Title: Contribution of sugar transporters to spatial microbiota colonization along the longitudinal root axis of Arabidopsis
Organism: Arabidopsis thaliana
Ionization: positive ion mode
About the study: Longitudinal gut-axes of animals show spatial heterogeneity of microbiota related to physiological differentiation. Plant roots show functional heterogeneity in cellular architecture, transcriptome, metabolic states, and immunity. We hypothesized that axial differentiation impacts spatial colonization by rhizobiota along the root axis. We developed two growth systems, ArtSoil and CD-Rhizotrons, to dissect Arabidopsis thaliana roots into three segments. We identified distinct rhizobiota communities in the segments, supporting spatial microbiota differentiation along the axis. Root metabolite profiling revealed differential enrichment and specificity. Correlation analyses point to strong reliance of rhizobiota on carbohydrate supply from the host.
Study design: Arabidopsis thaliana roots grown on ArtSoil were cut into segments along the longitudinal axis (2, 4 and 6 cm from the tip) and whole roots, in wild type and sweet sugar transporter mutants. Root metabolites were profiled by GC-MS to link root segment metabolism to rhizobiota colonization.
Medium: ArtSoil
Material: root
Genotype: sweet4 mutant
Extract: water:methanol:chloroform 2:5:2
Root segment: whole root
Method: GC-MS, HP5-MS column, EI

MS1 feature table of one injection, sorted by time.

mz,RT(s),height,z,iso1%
333.1,966,1.2e4,-,-
177.0,966,8.7e3,-,-
113.0,966,6.6e3,-,-
141.0,966,5.8e3,-,-
97.0,966,4.2e3,-,-
151.0,966,4.2e3,-,-
153.0,966,4.1e3,-,-
139.0,966,3.1e3,-,-
61.0,966,3.1e3,-,-
378.1,966,2.9e3,-,-
163.0,966,2.2e4,1,19
332.1,966,2.0e4,-,-
203.1,966,2.0e4,-,-
451.2,966,1.2e4,1,45
155.0,966,1.1e4,-,-
241.1,966,9.6e3,-,-
293.1,966,8.2e3,1,28
246.1,966,6.7e3,-,-
135.0,966,6.4e3,-,-
183.0,966,5.3e3,-,-
227.1,966,5.0e3,-,-
289.1,966,4.8e3,-,-
435.2,966,4.7e3,-,-
242.1,966,4.6e3,-,-
81.0,966,4.4e3,-,-
85.0,966,4.3e3,-,-
109.0,966,4.2e3,-,-
111.0,966,3.1e3,-,-
181.0,966,3.0e3,-,-
288.1,969,3.3e3,-,-
245.1,973,3.7e3,-,-
321.1,974,1.7e4,1,32
145.0,974,2.9e3,-,-
441.2,974,2.0e4,1,40
456.2,974,1.6e4,1,46
206.1,974,8.8e3,-,-
143.0,974,8.2e3,1,19
130.0,974,7.1e3,-,-
382.2,974,7.0e3,-,-
161.0,974,5.7e3,-,-
157.0,974,4.8e3,-,-
72.1,974,4.8e3,-,-
215.1,974,4.4e3,-,-
135.0,974,3.5e3,-,-
383.1,974,3.1e3,-,-
344.1,974,3.0e3,-,-
291.1,975,2.2e4,-,-
205.1,975,2.0e4,-,-
393.2,975,1.7e4,1,43
434.2,975,1.5e4,1,42
507.3,975,1.4e4,1,43
293.1,975,1.2e4,1,30
189.0,975,9.0e3,-,-
292.1,975,7.7e3,-,-
243.1,975,7.4e3,-,-
419.2,975,6.3e3,1,37
190.1,975,5.7e3,-,-
177.0,975,5.4e3,-,-
203.1,975,5.2e3,-,-
304.2,975,4.5e3,-,-
231.1,975,4.4e3,-,-
317.1,975,3.3e3,-,-
343.1,975,7.3e3,-,-
230.1,975,6.8e3,-,-
175.0,975,3.3e3,-,-
417.1,975,2.7e3,-,-
207.0,975,1.6e4,1,22
431.1,976,2.8e3,-,-
325.0,976,2.7e3,-,-
281.0,976,2.8e4,1,30
341.0,976,9.8e3,1,33
429.1,976,9.3e3,1,43
295.1,976,5.5e3,-,-
503.1,976,5.5e3,1,50
415.0,976,5.5e3,-,-
401.0,976,4.6e3,-,-
327.0,976,3.6e3,-,-
416.0,976,2.8e3,-,-
358.1,976,2.0e4,1,26
327.2,981,6.6e3,1,33
132.0,981,4.5e3,-,-
243.1,984,3.4e3,-,-
361.2,985,1.1e4,1,32
169.0,985,3.3e3,-,-
271.1,985,2.9e3,1,26
103.0,986,1.2e4,1,15
129.0,986,6.6e3,-,-
191.0,986,5.0e3,-,-
189.0,986,3.3e3,-,-
217.1,986,2.2e4,-,-
229.1,986,5.6e3,-,-
327.3,986,1.4e4,1,28
157.0,986,7.2e3,1,18
262.1,986,5.4e3,-,-
219.0,986,2.9e3,-,-
97.1,986,2.7e3,-,-
89.0,987,3.7e3,-,-
290.1,989,1.3e4,1,26
305.1,989,4.4e3,-,-
316.1,990,2.1e4,1,30
